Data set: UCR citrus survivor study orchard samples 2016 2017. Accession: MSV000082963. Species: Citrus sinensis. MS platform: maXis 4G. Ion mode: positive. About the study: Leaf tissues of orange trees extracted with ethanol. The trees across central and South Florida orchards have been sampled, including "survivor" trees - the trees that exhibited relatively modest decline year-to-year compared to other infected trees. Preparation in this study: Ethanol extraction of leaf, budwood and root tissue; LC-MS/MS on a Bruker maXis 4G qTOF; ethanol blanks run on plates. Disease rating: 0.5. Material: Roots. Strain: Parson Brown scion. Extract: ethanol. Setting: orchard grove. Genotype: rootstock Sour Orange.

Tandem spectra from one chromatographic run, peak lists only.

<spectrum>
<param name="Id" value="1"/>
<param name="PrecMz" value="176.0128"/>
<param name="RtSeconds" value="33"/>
<masses>106.0369 129.0177 131.0026 132.0012 150.0180 158.0051 158.9754 168.0304 173.0393 176.0159</masses>
<heights>41 29 34 60 47 21 40 33 52 100</heights>
</spectrum>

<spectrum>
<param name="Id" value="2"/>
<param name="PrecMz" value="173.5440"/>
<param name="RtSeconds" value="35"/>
<masses>98.9907 99.0452 103.9719 104.0147 129.0293 142.9992 143.0416 147.0100 150.0113 153.0318 155.1041 161.0135 162.0362 170.9947 171.0403</masses>
<heights>9 7 9 10 7 9 11 9 20 8 6 6 23 7 100</heights>
</spectrum>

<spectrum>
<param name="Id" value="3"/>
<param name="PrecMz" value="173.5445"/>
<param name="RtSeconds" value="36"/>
<masses>87.0434 104.0116 105.0326 124.9955 126.0458 127.0310 130.0434 133.9812 140.0226 142.9759 146.9600 150.0134 152.9946 157.0436 161.0140 162.0354 167.9684 168.9493 171.0167 171.0419</masses>
<heights>5 4 5 12 5 6 5 7 7 10 4 13 6 5 7 19 5 6 5 100</heights>
</spectrum>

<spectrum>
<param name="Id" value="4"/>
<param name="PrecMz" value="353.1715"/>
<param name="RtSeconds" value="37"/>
<masses>85.0304 124.9915 142.9964 145.0490 148.0749 157.0892 160.0769 161.0068 161.0728 177.0034 185.0191 187.1697 189.0058 191.1083 192.1057 195.9357 203.0191 204.0263 221.0338 222.0333 239.0459 245.0325 248.9365 269.9322 272.3297 274.1192 277.0784 305.0708 305.7883 310.1341 322.1315 323.1230 331.3117 342.8722 351.0759 353.1761</masses>
<heights>8 7 11 7 28 7 100 11 8 9 18 13 9 7 9 9 24 11 20 11 9 12 8 8 13 12 8 7 9 46 44 7 12 7 14 86</heights>
</spectrum>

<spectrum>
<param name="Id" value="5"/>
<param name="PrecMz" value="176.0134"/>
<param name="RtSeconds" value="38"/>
<masses>84.9599 106.9937 125.0082 128.0300 145.0625 146.0056 151.9372 156.9453 156.9651 158.0076 159.1163 164.9698 176.0114</masses>
<heights>77 20 63 24 22 40 22 29 46 35 50 47 100</heights>
</spectrum>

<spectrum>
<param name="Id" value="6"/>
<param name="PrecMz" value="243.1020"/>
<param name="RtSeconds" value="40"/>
<masses>121.0164 130.0600 131.0459 135.0951 155.0900 159.0365 165.0752 174.9398 176.9287 177.0560 184.9642 188.0712 189.0548 191.0231 195.0438 196.9157 198.0998 201.0529 204.9512 208.0692 209.8258 213.0541 214.9090 232.9476 243.0984</masses>
<heights>6 9 9 10 13 9 10 15 9 12 9 9 53 7 9 8 8 12 8 9 5 6 7 6 100</heights>
</spectrum>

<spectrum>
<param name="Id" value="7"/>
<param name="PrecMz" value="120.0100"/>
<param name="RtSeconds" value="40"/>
<masses>78.9848 96.9933 101.1100 110.0082 115.0037 120.0124</masses>
<heights>6 11 5 6 14 100</heights>
</spectrum>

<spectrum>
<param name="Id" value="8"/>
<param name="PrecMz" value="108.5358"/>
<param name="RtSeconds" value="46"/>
<masses>86.0052 87.0040 96.0097 99.0043</masses>
<heights>88 90 100 57</heights>
</spectrum>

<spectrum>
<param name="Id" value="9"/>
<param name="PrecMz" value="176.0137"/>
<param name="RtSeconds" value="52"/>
<masses>102.9629 106.9862 114.9722 116.0028 116.9764 125.0093 126.9964 134.9444 135.9480 142.9415 152.0347 156.9596 157.8413 157.8840 158.0084 158.9601 163.9679 170.9662 173.0224 176.0163</masses>
<heights>22 21 19 19 24 32 13 18 15 16 39 31 20 14 51 15 26 37 19 100</heights>
</spectrum>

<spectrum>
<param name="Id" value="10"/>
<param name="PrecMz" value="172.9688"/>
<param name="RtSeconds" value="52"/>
<masses>84.9590 102.0883 102.9698 120.9838 125.9872 126.9875 132.0047 133.9836 142.9817 150.0143 150.0838 151.0193 162.0072 163.0089 171.0599</masses>
<heights>100 27 33 34 64 23 27 51 58 81 31 30 84 27 46</heights>
</spectrum>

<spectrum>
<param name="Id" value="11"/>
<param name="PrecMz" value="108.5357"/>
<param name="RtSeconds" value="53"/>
<masses>86.1145 87.0060 96.0095 97.0086 97.1272</masses>
<heights>82 100 56 34 50</heights>
</spectrum>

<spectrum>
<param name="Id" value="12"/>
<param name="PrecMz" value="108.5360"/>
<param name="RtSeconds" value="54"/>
<masses>81.7997 86.0081 87.0030 97.5137 98.5120</masses>
<heights>11 9 12 31 100</heights>
</spectrum>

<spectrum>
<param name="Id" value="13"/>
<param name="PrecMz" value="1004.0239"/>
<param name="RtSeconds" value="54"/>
<masses>86.0960 402.1429 502.8104 547.9025 548.7357 668.9523 695.7603 742.2250 743.1710 760.6675 788.5457 795.1664 838.5906 845.0203 856.4285 900.5185 905.9539 922.0402 943.7880 943.9871 944.6116 944.9785 945.9861 960.4999</masses>
<heights>8 5 7 7 10 7 5 7 8 5 7 7 4 7 6 5 5 8 5 100 10 18 7 6</heights>
</spectrum>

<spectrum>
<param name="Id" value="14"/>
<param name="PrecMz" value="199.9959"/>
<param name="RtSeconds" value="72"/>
<masses>114.9743 125.0014 135.9484 137.0256 138.9825 147.0490 156.9794 158.0049 169.0076 170.9551 171.1029 174.9719 176.0091 176.9791 177.9872 179.0239 183.9228 184.9564 188.9707 191.9286 193.9870 199.9968</masses>
<heights>16 9 6 10 10 12 7 11 9 10 13 14 5 36 5 12 11 12 14 8 9 100</heights>
</spectrum>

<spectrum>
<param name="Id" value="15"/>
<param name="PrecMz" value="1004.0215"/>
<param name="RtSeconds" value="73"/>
<masses>102.9662 185.0454 276.9336 446.8794 491.0111 526.8047 547.1921 565.9658 583.6860 641.1169 699.8044 844.6915 849.1079 885.9589 922.0132 928.2848 943.8024 943.8867 943.9966 944.9955 949.6554</masses>
<heights>7 8 10 5 5 5 9 6 4 4 5 4 6 4 6 7 7 14 100 28 5</heights>
</spectrum>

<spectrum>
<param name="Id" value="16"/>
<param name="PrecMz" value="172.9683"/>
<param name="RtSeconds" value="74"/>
<masses>84.9586 104.0065 125.9822 131.0096 142.0243 143.0160 143.9966 150.0146 156.9754 160.9461 162.0067 168.0218</masses>
<heights>71 18 21 21 31 36 70 100 15 28 92 24</heights>
</spectrum>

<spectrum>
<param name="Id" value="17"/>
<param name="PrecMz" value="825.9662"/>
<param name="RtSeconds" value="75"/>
<masses>99.0427 147.0395 175.9873 195.0998 235.0289 235.9210 263.9075 270.9317 357.8774 360.2333 402.9561 449.1055 469.9180 524.4776 553.4890 559.9410 580.8074 581.9352 606.8919 645.2626 661.8191 673.9420 677.9786 681.4295 681.6392 693.9214 693.9499 711.3154 714.6185 718.6860 725.4903 746.3856 754.0457 802.6476 812.4044 825.9681</masses>
<heights>5 3 4 4 4 4 6 4 6 4 4 7 5 4 4 6 5 8 4 3 4 5 6 3 5 6 6 5 4 4 4 5 4 3 4 100</heights>
</spectrum>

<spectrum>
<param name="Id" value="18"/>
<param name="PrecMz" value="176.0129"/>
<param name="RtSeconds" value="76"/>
<masses>84.9380 85.0280 124.9966 125.8297 132.0043 138.9643 149.0443 150.9539 156.9622 157.9976 158.9688 166.0029 168.0262 173.9865 176.0143</masses>
<heights>21 14 16 20 14 9 13 11 30 100 25 15 9 16 48</heights>
</spectrum>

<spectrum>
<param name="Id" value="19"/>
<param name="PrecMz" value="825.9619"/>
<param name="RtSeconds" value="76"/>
<masses>167.9400 208.9674 228.9145 245.8966 246.9256 254.9707 263.9078 280.7394 281.9102 337.8996 388.9523 437.9303 469.9204 471.8982 520.6998 542.4564 559.4284 561.9547 562.4111 579.8412 581.9340 583.9188 593.0479 617.4777 626.0776 657.4438 666.9506 689.9948 693.9601 694.9363 750.3984 753.1409 775.3158 823.0222 823.9051 825.9645</masses>
<heights>5 4 5 7 4 4 4 7 5 5 5 6 5 5 4 5 6 5 7 4 9 6 4 5 4 5 5 4 8 6 8 5 4 4 8 100</heights>
</spectrum>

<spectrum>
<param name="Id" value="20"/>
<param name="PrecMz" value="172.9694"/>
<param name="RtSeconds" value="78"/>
<masses>84.9608 102.9702 122.0212 125.9708 132.0022 133.9810 143.9956 154.9617 155.0200 156.9637 168.0266</masses>
<heights>100 24 35 35 55 30 69 32 26 22 20</heights>
</spectrum>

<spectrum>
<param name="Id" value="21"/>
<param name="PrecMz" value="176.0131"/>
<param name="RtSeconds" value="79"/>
<masses>84.9600 106.9910 114.9733 115.0163 116.0789 122.0216 125.0014 126.0508 132.0007 134.9975 140.9566 150.0134 150.0836 151.9404 156.9723 157.9597 158.0026 158.9710 160.9863 166.9835 168.0311 176.0128</masses>
<heights>41 62 31 38 48 46 89 57 34 69 18 34 41 39 100 41 34 41 43 51 64 75</heights>
</spectrum>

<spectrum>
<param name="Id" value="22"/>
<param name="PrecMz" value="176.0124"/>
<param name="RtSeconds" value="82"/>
<masses>106.9983 120.9538 125.0032 132.0018 136.0755 138.9531 146.9599 156.9648 158.9984 170.9572 176.0125</masses>
<heights>100 30 36 29 27 48 29 74 44 38 92</heights>
</spectrum>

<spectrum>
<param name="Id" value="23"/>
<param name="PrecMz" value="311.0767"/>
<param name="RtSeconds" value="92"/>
<masses>83.0476 91.0547 105.0243 115.0374 119.0325 129.0150 137.0584 145.1022 170.0808 173.0935 175.1150 185.0503 194.0342 202.9863 203.0876 203.9675 209.0348 210.9216 216.9139 227.0809 231.0672 234.1170 235.9426 248.8993 250.8929 253.0195 264.9156 265.0781 278.0502 278.9424 288.7792 291.8840 298.0707 306.0515 309.1343 311.0812</masses>
<heights>9 100 6 6 6 5 6 7 8 7 7 6 6 8 10 6 9 5 6 6 6 6 7 6 6 7 6 25 9 7 6 7 7 7 15 36</heights>
</spectrum>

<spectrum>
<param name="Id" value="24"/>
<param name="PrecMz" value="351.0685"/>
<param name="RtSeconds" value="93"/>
<masses>83.0070 84.0165 84.9574 91.0540 123.0500 147.0509 161.0128 185.1003 195.0297 205.0348 229.0378 229.0887 230.0672 230.1005 233.0258 241.0448 242.1398 269.0540 274.0269 281.0742 281.7443 285.9768 300.0400 307.1367 308.8676 310.0383 311.0784 314.9168 323.8927 329.1307 330.2863 333.0531 335.0403 335.1530 349.1412 351.0677</masses>
<heights>10 11 9 13 9 12 8 52 13 7 9 13 9 8 13 13 7 7 8 9 14 8 7 11 11 8 9 6 7 12 8 9 9 11 8 100</heights>
</spectrum>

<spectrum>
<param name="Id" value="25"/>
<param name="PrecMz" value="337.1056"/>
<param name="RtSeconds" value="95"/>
<masses>107.0625 121.0659 147.0145 147.0409 159.0016 166.0741 173.0479 175.0625 177.0585 179.0319 189.1237 194.0604 199.0247 203.0244 213.0579 243.9181 257.0942 262.1214 263.0906 264.2104 266.0435 266.0664 266.9980 271.0476 275.0075 276.8420 277.0764 280.0481 286.0335 294.9131 304.1695 309.1302 313.9164 320.1960 328.0493 337.1062</masses>
<heights>3 4 4 3 4 2 3 6 3 3 2 5 3 3 2 4 2 3 5 7 3 3 2 2 2 3 2 2 3 4 5 3 4 4 6 100</heights>
</spectrum>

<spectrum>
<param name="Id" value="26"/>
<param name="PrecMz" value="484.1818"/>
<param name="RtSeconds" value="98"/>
<masses>177.0539 190.0860 234.1098 352.1008 352.1389 353.1402 464.8888 484.1804</masses>
<heights>15 40 6 6 100 17 4 43</heights>
</spectrum>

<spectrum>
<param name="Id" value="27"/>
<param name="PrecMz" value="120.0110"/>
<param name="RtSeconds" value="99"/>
<masses>91.0547 96.9938 115.0072 120.0093</masses>
<heights>9 37 11 100</heights>
</spectrum>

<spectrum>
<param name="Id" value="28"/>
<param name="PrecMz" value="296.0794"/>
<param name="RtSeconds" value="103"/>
<masses>85.0293 112.9788 127.0397 143.0048 149.0098 156.0228 163.0388 170.0291 176.8386 177.0046 178.0115 182.0392 185.0150 191.0348 201.0116 203.0198 205.0525 214.9152 219.0199 237.0265 238.0327 240.0609 242.0455 255.0421 264.0616 273.0226 273.0647 273.2655 274.0573 282.0671 285.0698 287.0445 291.0240 292.0371 294.0786 294.1535</masses>
<heights>5 5 8 5 6 7 100 4 5 6 5 6 8 5 6 5 5 6 13 12 6 6 5 9 16 7 66 5 6 12 6 6 8 7 7 7</heights>
</spectrum>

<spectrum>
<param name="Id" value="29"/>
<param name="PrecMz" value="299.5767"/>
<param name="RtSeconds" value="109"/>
<masses>84.9606 85.0293 150.0326 161.9990 193.0488 194.0516 198.9671 200.9919 211.0728 215.0393 219.0102 229.0813 237.0241 242.9932 243.0247 244.0467 251.9935 255.0338 256.0558 257.2545 258.9997 261.0323 266.9777 267.0175 268.9645 272.0641 274.0675 276.9338 277.0462 277.0964 279.0619 282.1443 282.9867 288.0679 295.0257 297.0555</masses>
<heights>7 16 16 10 83 17 8 7 9 16 16 7 17 12 9 10 9 17 9 10 10 8 7 7 10 13 11 15 8 8 100 8 9 25 9 14</heights>
</spectrum>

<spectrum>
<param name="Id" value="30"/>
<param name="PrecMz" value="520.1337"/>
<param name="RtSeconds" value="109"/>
<masses>85.0270 193.0499 215.0308 219.0174 237.0304 248.0434 270.0034 293.0485 331.1003 355.1010 356.1018 411.0655 501.1630 520.1353</masses>
<heights>5 73 9 3 4 3 5 4 15 23 8 4 8 100</heights>
</spectrum>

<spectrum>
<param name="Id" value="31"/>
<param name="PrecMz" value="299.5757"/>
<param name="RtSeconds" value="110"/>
<masses>85.0263 91.0546 98.9721 110.0987 127.1244 177.0094 179.0035 189.0046 192.0411 192.9944 193.0465 193.0815 197.0187 200.0402 206.0376 208.0741 209.1631 219.0058 225.0633 236.9545 237.7424 244.9689 247.0837 247.9704 248.9409 251.1014 251.9833 270.0617 270.3031 277.0167 279.0639 285.0261 288.0690 289.0064 296.9126 297.0631</masses>
<heights>8 18 8 8 10 12 11 8 9 10 45 14 11 10 15 11 16 9 8 10 8 9 10 9 18 9 10 11 15 13 100 11 14 9 10 10</heights>
</spectrum>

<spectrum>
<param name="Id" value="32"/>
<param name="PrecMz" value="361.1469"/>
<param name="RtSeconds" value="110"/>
<masses>97.0656 120.9977 121.0281 122.0285 147.0457 149.0472 163.0692 163.0926 181.0875 183.1993 185.0382 193.0494 196.0497 197.0842 199.0988 216.1564 230.0651 233.1063 239.0903 241.0524 248.9438 251.9903 260.0037 270.0894 277.9185 280.0287 291.0081 299.2532 315.1520 320.0930 324.9284 333.8769 343.1600 359.0858 359.1813 361.1493</masses>
<heights>6 11 6 6 7 8 11 10 7 6 8 9 6 8 17 6 8 9 8 9 6 6 6 6 6 11 7 9 14 6 6 8 6 7 12 100</heights>
</spectrum>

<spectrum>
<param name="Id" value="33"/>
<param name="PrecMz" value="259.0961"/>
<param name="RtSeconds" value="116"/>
<masses>121.1103 130.0668 136.0500 138.9951 154.0214 157.0675 161.0592 182.0609 189.0524 194.9092 198.9218 205.0492 213.0470 214.9293 217.0506 217.9069 218.0889 219.0681 219.1179 228.0690 229.0522 230.0550 231.0712 234.9442 236.9502 237.9508 243.0666 243.0867 243.1080 244.0736 245.0769 246.1104 250.9411 252.9536 253.9489 259.0990</masses>
<heights>6 5 5 4 5 4 10 5 4 4 4 14 4 4 14 4 8 5 5 6 28 4 4 20 4 4 4 5 5 7 5 8 5 30 7 100</heights>
</spectrum>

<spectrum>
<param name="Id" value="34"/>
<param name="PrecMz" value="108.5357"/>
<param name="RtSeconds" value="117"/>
<masses>77.9983 81.9357 84.9570 86.0069 87.0047 95.0069 95.9585 96.0093 99.0125 105.0160</masses>
<heights>7 8 18 8 83 10 7 100 8 11</heights>
</spectrum>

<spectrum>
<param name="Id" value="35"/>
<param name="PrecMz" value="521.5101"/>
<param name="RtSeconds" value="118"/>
<masses>121.0986 161.0439 177.0421 178.0620 234.0399 237.1570 256.9689 260.1059 287.0829 287.9882 337.1034 365.2471 367.1384 405.1043 407.1053 407.1337 425.0924 425.3960 433.9182 436.2883 449.0984 462.8797 462.9444 497.6844 498.4919 499.0084 499.4914 507.5026 508.0049 508.4930 509.9948 511.0216 516.4973 517.0057 519.0259 519.1594</masses>
<heights>14 12 11 18 12 20 12 14 20 19 14 13 14 15 15 16 13 12 11 13 14 13 13 12 15 19 13 86 23 13 33 14 19 12 15 100</heights>
</spectrum>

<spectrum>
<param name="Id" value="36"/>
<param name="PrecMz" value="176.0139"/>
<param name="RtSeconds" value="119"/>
<masses>84.9581 91.0518 92.9489 97.0078 106.9912 117.0298 124.9999 130.0770 132.0839 135.9765 144.9464 145.0279 146.0424 149.0567 149.1324 157.1059 158.0067 169.9523 176.0167</masses>
<heights>30 30 27 31 51 50 29 37 37 26 29 100 35 55 27 29 35 27 24</heights>
</spectrum>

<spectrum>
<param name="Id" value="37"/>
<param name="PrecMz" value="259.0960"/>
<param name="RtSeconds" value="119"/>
<masses>142.9849 158.0578 164.1692 174.0594 177.0622 189.0538 198.9276 201.0552 202.0186 202.0580 205.0483 207.0150 209.0391 212.0334 213.0757 217.0541 219.0390 223.0163 227.0714 229.0553 230.0482 232.9975 234.9319 234.9523 235.0070 235.9988 237.9787 243.0340 243.0975 244.0727 246.1094 248.9398 252.9482 253.9580 254.9520 259.0989</masses>
<heights>13 6 5 6 6 8 5 4 6 6 11 9 5 5 4 15 6 5 7 13 9 5 6 9 5 6 6 5 9 7 5 5 12 6 6 100</heights>
</spectrum>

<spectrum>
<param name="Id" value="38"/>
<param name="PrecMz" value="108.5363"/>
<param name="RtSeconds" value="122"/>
<masses>87.0037 95.0139 96.0084 96.0278 99.9467</masses>
<heights>78 100 67 67 58</heights>
</spectrum>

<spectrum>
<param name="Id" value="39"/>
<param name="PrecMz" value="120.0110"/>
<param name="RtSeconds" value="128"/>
<masses>78.9846 96.9977 115.0059 120.0128</masses>
<heights>19 22 6 100</heights>
</spectrum>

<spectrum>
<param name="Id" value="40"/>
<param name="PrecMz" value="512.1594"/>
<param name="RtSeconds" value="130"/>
<masses>175.0387 187.0394 229.0860 230.0880 391.1403 509.1898 512.1574</masses>
<heights>11 5 100 6 17 7 10</heights>
</spectrum>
